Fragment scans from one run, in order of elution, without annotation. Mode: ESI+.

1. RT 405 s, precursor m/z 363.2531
strong (>30%): 99.110 247.094 345.223
medium (5-30%): 149.098 246.073 265.148 287.075 289.133 317.283 327.351 331.300 346.208
weak (<5%): 217.128 263.152 303.165 305.198 319.025 322.039

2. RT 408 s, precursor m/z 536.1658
strong (>30%): 149.045 281.051 299.062 415.037
medium (5-30%): 167.056 221.084 223.063 239.095 326.966 341.018 344.976 359.029
weak (<5%): 147.066 225.043 355.071 503.106

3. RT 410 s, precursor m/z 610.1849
strong (>30%): 355.070
medium (5-30%): 149.045 221.085 239.095 281.052 285.010 299.062 344.977 400.985 415.037 418.996
weak (<5%): 167.056 225.042 266.999 425.327 489.058

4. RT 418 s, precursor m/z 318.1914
strong (>30%): 301.171
medium (5-30%): 113.015 273.171 300.265
weak (<5%): 125.002 255.198 258.023

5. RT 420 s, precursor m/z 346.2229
strong (>30%): 112.997 301.095
medium (5-30%): 283.198 302.013 328.141 329.161
weak (<5%): 216.125 226.221 265.225 286.299 304.031 316.054

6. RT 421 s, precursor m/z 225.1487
strong (>30%): 207.080
medium (5-30%): 123.051 137.128 151.102 153.187 165.172 169.027 179.135 181.030 183.083 183.884 189.153 197.219 207.970
weak (<5%): 99.133 149.110 163.202 209.009

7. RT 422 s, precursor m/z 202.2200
strong (>30%): 142.166 160.108 160.981 184.089 185.098
medium (5-30%): 128.086 131.155 132.038 142.824 158.060 162.048 185.936
weak (<5%): 110.089 156.089

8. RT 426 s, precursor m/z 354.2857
strong (>30%): 103.035 175.023 337.178
medium (5-30%): 336.354
weak (<5%): 267.028 309.162

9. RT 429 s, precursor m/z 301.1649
strong (>30%): 240.138 283.206
medium (5-30%): 185.216 227.176 238.112 241.107 255.074 256.068 256.951 259.158 259.914 273.162 284.199
weak (<5%): 113.151 187.087 199.084 219.045 269.098

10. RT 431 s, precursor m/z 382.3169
strong (>30%): 102.994 175.037 337.145 364.243 365.306
medium (5-30%): 100.123 203.181 241.941 308.094 319.240 322.164 330.178 340.213 346.251 347.342 350.193
weak (<5%): 348.305 372.896

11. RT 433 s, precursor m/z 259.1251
strong (>30%): 185.139 218.006 227.178 241.095
medium (5-30%): 148.090 153.109 175.041 177.230 192.013 199.206 200.007 203.110 214.122 215.954 217.206 223.096 229.050 242.249

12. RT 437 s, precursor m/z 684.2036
strong (>30%): 221.084 341.018 355.070 359.029 429.089
medium (5-30%): 149.045 167.055 223.063 225.043 239.095 281.051 285.010 299.063 400.985 418.998
weak (<5%): 207.032 342.995 475.006

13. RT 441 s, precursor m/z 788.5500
strong (>30%): 603.534
medium (5-30%): 105.075 142.973 184.073 348.056 623.501 654.071 724.438
weak (<5%): 120.852 131.129 161.188 171.004 172.142 745.268

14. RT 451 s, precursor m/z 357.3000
strong (>30%): 114.990 245.198
medium (5-30%): 132.970 227.064 257.217 297.055 312.218 315.178 315.943 325.212 339.272 340.207 341.042 349.353
weak (<5%): 283.329 294.222 321.052 348.716

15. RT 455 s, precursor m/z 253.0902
strong (>30%): 195.076 211.053 235.186
medium (5-30%): 175.131 193.086 207.180 211.891 217.193 221.183
weak (<5%): 111.063 124.889 135.114 163.161 177.014 179.176 194.142 209.220 225.095

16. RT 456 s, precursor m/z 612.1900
strong (>30%): 355.070 356.071 357.068
medium (5-30%): 149.045 221.085 222.084 223.081 239.094 281.052 283.049 285.010 286.011 287.007 299.062 301.058 402.983 417.036 556.101

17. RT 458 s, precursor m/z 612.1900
strong (>30%): 355.057 356.050 357.057
medium (5-30%): 281.066 373.167 556.168 567.323 579.228 594.429 595.255
weak (<5%): 221.025 222.136 283.050 371.125 548.628 549.394 555.239 593.513

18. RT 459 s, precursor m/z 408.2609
strong (>30%): 345.264 349.213 363.158 390.321
medium (5-30%): 99.131 111.077 113.064 115.143 123.044 157.082 262.187 278.213 311.260 327.140 329.184 373.260 376.268 391.191

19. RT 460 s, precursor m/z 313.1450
strong (>30%): 91.126 204.977 253.235 295.210
medium (5-30%): 123.011 129.020 149.008 183.055 201.080 225.074 239.022 267.299 268.139 271.215 272.045 281.190 285.265 296.197

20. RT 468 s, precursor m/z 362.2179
strong (>30%): 99.083 247.060 345.178
medium (5-30%): 149.032 265.122 318.277 327.330 346.204
weak (<5%): 300.246 303.237 314.915 317.295 321.925 335.323

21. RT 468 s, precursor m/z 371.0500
strong (>30%): 195.036
medium (5-30%): 116.968 268.950 310.997 329.007
weak (<5%): 111.044 118.984 129.055 159.015 192.898 285.010 353.043 355.069 371.054

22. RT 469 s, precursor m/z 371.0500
strong (>30%): 241.091 259.179 329.062 355.025
medium (5-30%): 128.970 146.971 195.078 311.192 326.310 353.214
weak (<5%): 101.063 110.846 255.138 259.958 283.105 294.972 328.066 329.940

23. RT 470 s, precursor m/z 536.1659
strong (>30%): 149.045 281.051 299.062 415.037
medium (5-30%): 167.055 221.084 223.063 239.095 326.966 341.018 344.977 359.029
weak (<5%): 147.066 184.074 225.043 355.070 503.104

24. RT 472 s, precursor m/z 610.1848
strong (>30%): 285.010 355.070
medium (5-30%): 149.045 221.084 239.095 281.051 299.062 400.985 415.037 418.996
weak (<5%): 167.055 225.043 266.999 344.977 425.326

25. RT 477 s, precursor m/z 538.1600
strong (>30%): 149.045 281.052 282.052 283.049 299.062 300.063 301.060 346.975 417.036
medium (5-30%): 150.045 151.042 167.056 184.074 221.084 343.016 345.977 361.026 416.036

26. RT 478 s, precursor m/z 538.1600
strong (>30%): 505.149 521.069
medium (5-30%): 281.099 283.048
weak (<5%): 282.114 465.171 521.757

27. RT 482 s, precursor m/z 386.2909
strong (>30%): 183.149 327.266 341.176 386.296
medium (5-30%): 85.110 109.136 145.053 165.126 189.197 207.158 225.159 243.184 305.311 309.280 323.282 331.247 368.346 369.300

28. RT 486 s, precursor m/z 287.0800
strong (>30%): 176.995 269.106
medium (5-30%): 177.979 225.023 227.130 231.196 241.131 242.078 245.117 270.253
weak (<5%): 97.128 137.135 187.027 191.106 205.029 227.914 255.212 270.900

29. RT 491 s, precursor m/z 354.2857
strong (>30%): 103.063 175.081 337.259
medium (5-30%): 336.228
weak (<5%): 267.060 309.230

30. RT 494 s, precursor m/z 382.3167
strong (>30%): 103.035 175.075 364.253
medium (5-30%): 319.215 324.253 337.247 346.166 365.243
weak (<5%): 222.205 268.330 283.272 301.068 322.385 323.358 336.257 340.067 347.072 353.267

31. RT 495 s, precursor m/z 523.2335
strong (>30%): 465.238 478.402 487.576 504.242 505.282 506.236
medium (5-30%): 308.199 338.265 385.229 406.740 435.409 439.095 457.014 460.083 463.248 477.545 480.361 514.579

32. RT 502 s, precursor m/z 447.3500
strong (>30%): 391.044
medium (5-30%): 141.043 289.049 307.102 430.352 431.134
weak (<5%): 99.127 391.989 429.268

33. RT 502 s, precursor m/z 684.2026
strong (>30%): 221.084 225.043 341.018 355.070 359.029 429.089
medium (5-30%): 149.045 223.065 239.095 281.052 285.010 299.062 400.986 418.995 475.007
weak (<5%): 167.055 266.999 295.101

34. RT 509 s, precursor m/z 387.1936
strong (>30%): 332.135
medium (5-30%): 175.016 176.019 276.072 331.131
weak (<5%): 231.078 232.082 275.069

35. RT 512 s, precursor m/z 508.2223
strong (>30%): 122.018 463.148 490.322
medium (5-30%): 378.382 421.328 427.232 445.331 448.517 470.450 491.169
weak (<5%): 167.015 319.173 330.045 407.064 420.340 435.091 476.438 499.193

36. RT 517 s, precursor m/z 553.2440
strong (>30%): 495.236 535.477
medium (5-30%): 297.214 345.114 466.205 477.220 490.933 493.257 496.742 497.366 508.611 513.925 518.570 534.856 536.401
weak (<5%): 311.110 453.418 525.607

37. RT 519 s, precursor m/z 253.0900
strong (>30%): 211.083 235.126
medium (5-30%): 137.102 151.195 155.111 169.153 177.060 179.038 183.065 193.113 194.987 197.058 217.121 225.168 235.916
weak (<5%): 123.113 207.155 221.236

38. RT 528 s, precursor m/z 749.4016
strong (>30%): 185.128
medium (5-30%): 116.071 187.144 230.187 506.206 520.222 749.398
weak (<5%): 110.096 139.123 199.144 244.201 285.228 603.295 605.315

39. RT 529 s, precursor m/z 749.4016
strong (>30%): 185.070 565.456 603.371 617.454 674.461
medium (5-30%): 230.184 256.176 285.316 506.278 520.329 563.263 564.724 605.443 731.469
weak (<5%): 242.196 675.660 713.568 732.589

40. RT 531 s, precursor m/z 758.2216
strong (>30%): 149.045 221.085 281.051 299.061 341.018 355.070 359.028 415.037
medium (5-30%): 167.056 184.073 225.043 239.095 285.009 344.976 429.089 441.399 475.005 737.661

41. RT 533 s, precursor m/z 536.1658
strong (>30%): 149.045 281.052 299.062 415.037
medium (5-30%): 167.056 184.074 221.085 223.064 239.095 326.967 341.018 344.977 359.029
weak (<5%): 104.107 147.066 225.043 355.070 503.106

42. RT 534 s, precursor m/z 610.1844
strong (>30%): 355.070
medium (5-30%): 149.045 221.085 239.095 281.052 285.010 299.062 400.985 415.037 418.995
weak (<5%): 167.056 225.043 267.000 344.977

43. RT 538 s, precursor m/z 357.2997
strong (>30%): 115.038 245.121 339.186
medium (5-30%): 113.148 132.993 227.211 312.239 340.080
weak (<5%): 223.193 261.305 277.156 283.244 294.255 301.129 313.123 314.912 316.057 325.266

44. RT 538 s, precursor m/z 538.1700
strong (>30%): 149.045 281.052 283.049 299.062 300.062 301.059 346.974 417.035
medium (5-30%): 150.044 151.042 167.056 184.074 221.084 223.065 282.052 344.976 345.978 361.026

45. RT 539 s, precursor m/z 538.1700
strong (>30%): 505.129 521.176
medium (5-30%): 281.048 283.059 520.458
weak (<5%): 282.006 493.252 519.493

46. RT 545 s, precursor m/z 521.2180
strong (>30%): 461.323 502.722 503.485 504.303
medium (5-30%): 121.079 195.150 225.102 269.267 306.297 391.321 400.895 446.931 458.411 465.190 474.875 477.177 479.077 512.776

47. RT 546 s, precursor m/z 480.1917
strong (>30%): 463.175
medium (5-30%): 350.228 417.338 435.186 462.148
weak (<5%): 125.139 199.051 339.297 383.402 422.383 424.248 464.034

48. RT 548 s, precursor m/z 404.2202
strong (>30%): 341.224 359.127 386.351
medium (5-30%): 123.049 151.086 155.135 157.021 227.089 267.153 285.242 323.315 325.223 330.211 344.146 368.122 369.291 387.358 397.840

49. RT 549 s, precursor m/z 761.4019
strong (>30%): 617.319 619.351
medium (5-30%): 199.093 201.102 242.104 280.999 505.161 506.169 520.148 576.585 615.316 729.427
weak (<5%): 282.020 282.997 284.048 502.975 504.124 620.634

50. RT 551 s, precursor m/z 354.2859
strong (>30%): 103.018 175.018 337.196
weak (<5%): 309.145

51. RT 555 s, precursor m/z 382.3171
strong (>30%): 103.068 175.047 364.217
medium (5-30%): 337.271 347.314 365.329
weak (<5%): 268.223 284.172 298.112 305.370 308.257 321.183 323.053 327.112 329.206 335.233 336.321 346.383

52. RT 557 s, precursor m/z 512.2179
strong (>30%): 495.413
medium (5-30%): 449.310 466.859 467.483 494.343 496.461
weak (<5%): 176.991 397.252 403.323 413.112 424.754 431.499 435.937 453.202 454.414 468.505 470.997 479.982

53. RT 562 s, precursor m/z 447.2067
strong (>30%): 353.205 391.149
medium (5-30%): 141.082 289.012 307.138 429.252 431.111
weak (<5%): 273.252 297.145 311.320 335.139 354.252 392.183 430.238

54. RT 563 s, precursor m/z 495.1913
strong (>30%): 439.066
medium (5-30%): 255.084 369.170 421.248 434.803 440.049 450.277 477.366 478.330 487.099
weak (<5%): 283.106 289.969 413.277 419.101 437.494 460.432 465.182 476.577

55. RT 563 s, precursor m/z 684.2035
strong (>30%): 221.085 341.018 355.070 359.029 429.089
medium (5-30%): 149.045 225.043 239.095 281.052 285.010 299.062 400.986 418.996
weak (<5%): 167.056 207.032 223.064 295.104 475.004

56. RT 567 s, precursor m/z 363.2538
strong (>30%): 99.123 148.996 247.095 265.203 345.212
medium (5-30%): 246.299 321.816 331.204 346.393
weak (<5%): 181.153 223.171 233.186 248.010 281.018 287.174 303.244 304.855 327.170

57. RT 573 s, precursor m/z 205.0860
strong (>30%): 163.953
medium (5-30%): 121.137 145.041 147.014 149.172 163.212 177.063 187.144 188.185
weak (<5%): 119.128 131.143 135.106 159.167 181.911

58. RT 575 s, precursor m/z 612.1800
strong (>30%): 355.071 356.071 357.068
medium (5-30%): 149.045 221.085 222.085 223.082 239.096 281.051 283.048 285.010 286.009 287.007 299.063 301.060 402.982 417.034 420.994

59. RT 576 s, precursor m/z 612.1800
strong (>30%): 355.091 356.070 357.061
medium (5-30%): 221.114 281.072 567.259 579.215 594.454 595.286
weak (<5%): 223.124 283.039 357.935 371.292 373.301 491.258 549.297 552.429 593.289

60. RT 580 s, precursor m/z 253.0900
strong (>30%): 211.049 235.209
medium (5-30%): 161.180 167.174 177.004 183.228 193.015 195.040 197.162 207.236 211.962 217.180
weak (<5%): 137.141 141.127 163.131 169.035 210.151 236.031

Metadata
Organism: Mus musculus
Acquired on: LTQ Orbitrap Velos
Method: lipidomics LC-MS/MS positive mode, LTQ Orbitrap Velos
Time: 2 days
Material: lung
Title: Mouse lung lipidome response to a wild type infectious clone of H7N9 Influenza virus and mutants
